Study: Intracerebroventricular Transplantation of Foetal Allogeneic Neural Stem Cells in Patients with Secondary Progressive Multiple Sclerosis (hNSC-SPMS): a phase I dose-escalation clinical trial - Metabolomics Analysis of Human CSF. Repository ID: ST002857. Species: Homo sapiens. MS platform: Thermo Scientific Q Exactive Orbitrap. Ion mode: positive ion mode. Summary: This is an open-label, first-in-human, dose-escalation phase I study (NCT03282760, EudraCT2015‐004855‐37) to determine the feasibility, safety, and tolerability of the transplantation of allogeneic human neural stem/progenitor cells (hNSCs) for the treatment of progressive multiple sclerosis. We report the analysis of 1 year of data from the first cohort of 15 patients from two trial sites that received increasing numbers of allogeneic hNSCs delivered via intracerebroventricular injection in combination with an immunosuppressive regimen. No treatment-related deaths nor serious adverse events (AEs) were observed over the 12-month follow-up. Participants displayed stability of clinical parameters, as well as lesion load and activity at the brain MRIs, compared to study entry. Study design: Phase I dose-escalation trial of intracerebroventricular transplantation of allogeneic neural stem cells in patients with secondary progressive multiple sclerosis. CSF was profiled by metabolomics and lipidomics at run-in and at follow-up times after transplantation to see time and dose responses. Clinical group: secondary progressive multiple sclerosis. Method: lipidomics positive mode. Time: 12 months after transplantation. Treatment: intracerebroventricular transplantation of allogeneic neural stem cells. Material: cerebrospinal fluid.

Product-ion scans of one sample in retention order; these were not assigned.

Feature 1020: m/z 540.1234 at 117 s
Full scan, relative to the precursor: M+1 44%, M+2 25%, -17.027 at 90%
{"mass_to_charge": [52.9784, 73.0475, 91.0579, 93.0552, 167.0552, 223.0642, 224.0656, 225.0434, 285.0095, 286.0094, 287.0074, 299.0617, 357.0687, 358.0686, 400.9837, 418.9957], "h": [662, 1598, 9999, 899, 1064, 2968, 870, 2168, 1128, 1078, 1271, 1689, 1050, 2607, 1149, 4570]}

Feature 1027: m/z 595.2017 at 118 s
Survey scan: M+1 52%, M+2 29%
{"mass_to_charge": [59.0613], "h": [9999]}

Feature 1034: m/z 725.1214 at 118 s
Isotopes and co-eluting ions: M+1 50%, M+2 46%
{"mass_to_charge": [64.1390, 71.8292, 178.7826, 205.7789], "h": [9999, 7826, 8373, 9447]}

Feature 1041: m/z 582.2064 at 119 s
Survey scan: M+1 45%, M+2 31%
{"mass_to_charge": [128.0869, 246.9277, 472.7443, 553.0679], "h": [9999, 8525, 8256, 9433]}

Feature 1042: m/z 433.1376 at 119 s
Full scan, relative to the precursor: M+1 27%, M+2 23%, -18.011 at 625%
{"mass_to_charge": [50.0237, 69.8850, 73.0477, 79.0533, 79.0576, 91.0580, 93.0548, 169.0534, 342.9969, 344.9774, 346.9734, 359.0278, 363.0242, 411.0273], "h": [401, 486, 1182, 524, 480, 9999, 643, 560, 1140, 1889, 1538, 2024, 983, 633]}

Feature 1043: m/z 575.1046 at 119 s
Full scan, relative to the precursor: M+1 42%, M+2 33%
{"mass_to_charge": [298.3361, 340.3708, 398.4619, 559.9137], "h": [9999, 9677, 9623, 9057]}

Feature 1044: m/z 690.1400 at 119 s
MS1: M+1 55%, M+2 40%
{"mass_to_charge": [91.0580, 94.0845, 107.9201, 167.0556, 226.9193, 460.9475, 480.4304, 534.9681, 641.4232], "h": [3171, 1872, 1954, 3401, 2040, 3476, 2023, 9999, 1932]}

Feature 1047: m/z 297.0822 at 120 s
{"mass_to_charge": [73.0476, 91.0581, 225.0437, 237.0781, 265.0207, 266.9992, 281.0506, 283.0302], "h": [1295, 1394, 1704, 472, 403, 1420, 2981, 9999]}

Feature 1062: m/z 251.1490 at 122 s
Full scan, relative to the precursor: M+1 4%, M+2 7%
{"mass_to_charge": [75.0448, 135.0803, 149.0452, 167.0554, 209.1025], "h": [316, 579, 1158, 9999, 1897]}

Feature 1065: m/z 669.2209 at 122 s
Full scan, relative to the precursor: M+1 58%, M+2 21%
{"mass_to_charge": [59.0613], "h": [9999]}

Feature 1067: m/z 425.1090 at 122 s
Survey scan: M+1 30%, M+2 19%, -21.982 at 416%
{"mass_to_charge": [64.9593, 74.0849, 391.1234, 425.1123], "h": [4655, 5878, 6357, 9999]}

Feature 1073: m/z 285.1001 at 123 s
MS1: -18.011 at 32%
{"mass_to_charge": [225.0428, 225.0621, 226.0439, 227.0213, 227.0406, 229.0014, 229.0204, 247.0123, 268.9781], "h": [9999, 2854, 442, 2154, 5864, 658, 589, 391, 845]}

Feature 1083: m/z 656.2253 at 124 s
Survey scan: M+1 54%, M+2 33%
{"mass_to_charge": [60.0486, 64.0818, 306.0589, 490.9504, 515.8546], "h": [6757, 7641, 9999, 9447, 8764]}

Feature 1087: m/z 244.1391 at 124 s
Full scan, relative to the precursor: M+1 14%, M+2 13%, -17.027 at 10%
{"mass_to_charge": [101.0088, 119.0192, 137.0296, 142.0350, 160.0454, 161.0659, 179.0531, 179.0764, 184.0820, 228.0407], "h": [1119, 9999, 5561, 6601, 3557, 8793, 323, 7851, 544, 820]}

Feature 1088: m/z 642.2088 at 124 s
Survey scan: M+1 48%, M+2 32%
{"mass_to_charge": [54.9965, 68.9776, 73.9663, 357.7354, 490.0351], "h": [7553, 7060, 7060, 8905, 9999]}

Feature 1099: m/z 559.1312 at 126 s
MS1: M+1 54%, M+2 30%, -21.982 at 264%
{"mass_to_charge": [73.0477, 91.0579, 92.0571, 93.0548, 224.0628, 225.0622, 260.8644, 268.9059, 287.0114, 302.0602, 309.7601, 355.0733, 358.0681, 359.0670, 360.0664, 405.9411, 543.0935, 545.4394, 559.1312], "h": [266, 1979, 260, 244, 160, 389, 167, 150, 233, 212, 179, 170, 278, 237, 381, 207, 214, 198, 9999]}

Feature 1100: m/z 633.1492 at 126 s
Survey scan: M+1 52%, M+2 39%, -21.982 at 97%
{"mass_to_charge": [50.0753, 67.9767, 91.0579, 92.0574, 93.0550, 223.0644, 225.0619, 286.0125, 287.0062, 288.0083, 301.0598, 302.0616, 357.0681, 358.0152, 358.0676, 359.0654, 360.0671, 491.7157, 529.9761, 621.5999, 633.1486], "h": [356, 435, 2514, 525, 888, 654, 1006, 498, 792, 648, 1032, 499, 942, 547, 1694, 864, 688, 528, 614, 560, 9999]}

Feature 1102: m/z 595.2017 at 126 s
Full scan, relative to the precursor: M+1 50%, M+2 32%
{"mass_to_charge": [59.0613, 91.0579], "h": [9999, 313]}

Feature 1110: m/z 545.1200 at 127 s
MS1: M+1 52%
{"mass_to_charge": [52.0492, 134.1250, 192.1521, 206.9285, 270.1649], "h": [6728, 8183, 8407, 7914, 9999]}

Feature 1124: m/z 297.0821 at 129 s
{"mass_to_charge": [73.0477, 91.0580, 225.0428, 237.0787, 256.2628, 265.0207, 266.9988, 281.0507, 283.0300], "h": [764, 2710, 1422, 455, 1871, 677, 2010, 2519, 9999]}

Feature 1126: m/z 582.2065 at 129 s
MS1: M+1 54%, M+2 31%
{"mass_to_charge": [62.9827, 91.0578, 223.0637, 300.8899, 355.0705], "h": [9696, 7280, 9999, 6845, 9789]}

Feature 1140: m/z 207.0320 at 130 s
{"mass_to_charge": [56.9479, 88.9915, 98.1212, 143.0362], "h": [5410, 6142, 6005, 9999]}

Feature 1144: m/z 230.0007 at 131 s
{"mass_to_charge": [50.2704, 69.8214, 75.2286, 97.3264, 97.9849], "h": [7852, 7803, 9081, 9999, 8410]}

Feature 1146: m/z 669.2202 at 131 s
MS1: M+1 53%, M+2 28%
{"mass_to_charge": [59.0613, 420.7114, 442.9240, 498.3575], "h": [9999, 329, 319, 313]}

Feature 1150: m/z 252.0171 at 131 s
{"mass_to_charge": [167.0554, 167.0692, 168.0560, 228.1289, 229.0011, 247.0116], "h": [7675, 3127, 9999, 3095, 6933, 5497]}

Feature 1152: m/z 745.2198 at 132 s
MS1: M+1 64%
{"mass_to_charge": [53.3080, 59.0612, 63.4529, 70.8308, 85.3747, 98.5217, 197.4688, 388.6146, 406.5820, 740.1046], "h": [2566, 9999, 3354, 3364, 3108, 3178, 4052, 4204, 4760, 3750]}

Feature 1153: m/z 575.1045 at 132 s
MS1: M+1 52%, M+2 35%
{"mass_to_charge": [80.0958, 354.1383, 524.1191, 546.7573], "h": [8002, 9428, 9115, 9999]}

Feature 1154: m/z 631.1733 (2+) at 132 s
{"mass_to_charge": [73.0476, 91.0579, 92.0566, 92.0617, 167.0554, 168.0555, 223.0641, 225.0420, 285.0094, 287.0072, 288.0061, 299.0608, 300.0613, 301.0593, 355.0698, 356.0708, 357.0658, 358.0693, 361.0265, 362.0266, 418.9936, 419.9960], "h": [1570, 9999, 695, 457, 1921, 500, 459, 305, 391, 383, 302, 438, 588, 456, 315, 887, 724, 950, 353, 340, 384, 510]}

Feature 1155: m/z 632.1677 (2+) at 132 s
{"mass_to_charge": [73.0475, 91.0579, 92.0574, 93.0548, 167.0555, 169.0523, 223.0638, 225.0415, 287.0098, 301.0590, 357.0671, 361.0251, 420.9898], "h": [1507, 9999, 547, 1083, 2123, 314, 377, 340, 387, 547, 891, 505, 629]}

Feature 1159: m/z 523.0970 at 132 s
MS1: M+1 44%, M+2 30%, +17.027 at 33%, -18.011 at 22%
{"mass_to_charge": [73.0475, 91.0579, 93.0372, 167.0555, 169.0519, 299.0610, 300.0628, 301.0594, 303.0550, 342.9974, 344.9767, 351.7818, 359.0274, 400.9837, 418.9916, 502.3946], "h": [1550, 9999, 321, 2063, 444, 707, 373, 934, 343, 394, 532, 319, 2170, 414, 1734, 307]}

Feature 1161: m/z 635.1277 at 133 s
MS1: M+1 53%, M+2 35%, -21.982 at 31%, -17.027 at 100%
{"mass_to_charge": [54.0849, 91.0578, 144.0841, 151.8866, 152.8485, 331.3929], "h": [5088, 9999, 5884, 7212, 5656, 6494]}

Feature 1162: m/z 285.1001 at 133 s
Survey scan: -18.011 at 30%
{"mass_to_charge": [225.0426, 225.0621, 227.0212, 227.0408, 229.0005, 229.0210, 247.0115, 268.9778], "h": [9999, 2228, 2081, 4392, 542, 397, 459, 386]}

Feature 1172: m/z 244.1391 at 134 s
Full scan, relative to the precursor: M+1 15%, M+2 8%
{"mass_to_charge": [101.0088, 119.0192, 137.0295, 142.0350, 160.0454, 161.0659, 179.0764, 184.0816, 228.0406], "h": [1043, 9999, 6191, 6127, 2827, 8617, 7431, 464, 424]}

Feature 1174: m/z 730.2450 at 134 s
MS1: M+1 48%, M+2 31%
{"mass_to_charge": [62.4199, 63.3460, 69.0366, 76.2854, 77.8731, 113.5081, 154.2436, 202.7064], "h": [7787, 9999, 8061, 7812, 9013, 8188, 9408, 9154]}

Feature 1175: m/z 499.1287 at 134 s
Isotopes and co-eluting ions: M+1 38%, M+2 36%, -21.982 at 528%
{"mass_to_charge": [58.0149, 62.9011, 122.9071, 190.8633, 468.4264], "h": [5917, 6645, 8442, 8295, 9999]}

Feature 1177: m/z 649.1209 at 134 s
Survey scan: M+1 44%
{"mass_to_charge": [60.0928, 62.9858, 303.0917, 432.0179, 469.4262], "h": [6821, 6977, 8925, 9125, 9999]}

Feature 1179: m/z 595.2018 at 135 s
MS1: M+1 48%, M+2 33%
{"mass_to_charge": [59.0613, 91.0580, 167.0556], "h": [9999, 1165, 564]}

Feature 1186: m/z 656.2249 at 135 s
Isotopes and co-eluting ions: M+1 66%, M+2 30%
{"mass_to_charge": [51.9173, 61.3662, 71.3627, 93.6156, 187.9022, 211.5995, 640.7325], "h": [6772, 6645, 6850, 9999, 9320, 9037, 9359]}

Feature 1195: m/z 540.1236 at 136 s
{"mass_to_charge": [71.0862, 73.0476, 91.0580, 167.0554, 176.9068, 223.0634, 224.0637, 225.0422, 225.0627, 285.0084, 286.0098, 287.0073, 299.0615, 356.0737, 357.0667, 358.0656, 359.0287, 400.9871, 415.0369, 418.9957], "h": [680, 1770, 9999, 1445, 748, 2171, 875, 967, 692, 1846, 1066, 1893, 2040, 768, 1057, 1777, 1511, 1003, 807, 7323]}

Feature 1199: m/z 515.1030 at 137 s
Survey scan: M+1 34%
{"mass_to_charge": [54.3588, 58.5333, 73.7225, 74.7060, 75.3732, 92.6724, 126.4416, 138.5768, 149.4192, 182.6089, 283.1624, 436.3937, 476.5802], "h": [7050, 8388, 9208, 7826, 7153, 8383, 9999, 8383, 8525, 7900, 8930, 8310, 8974]}
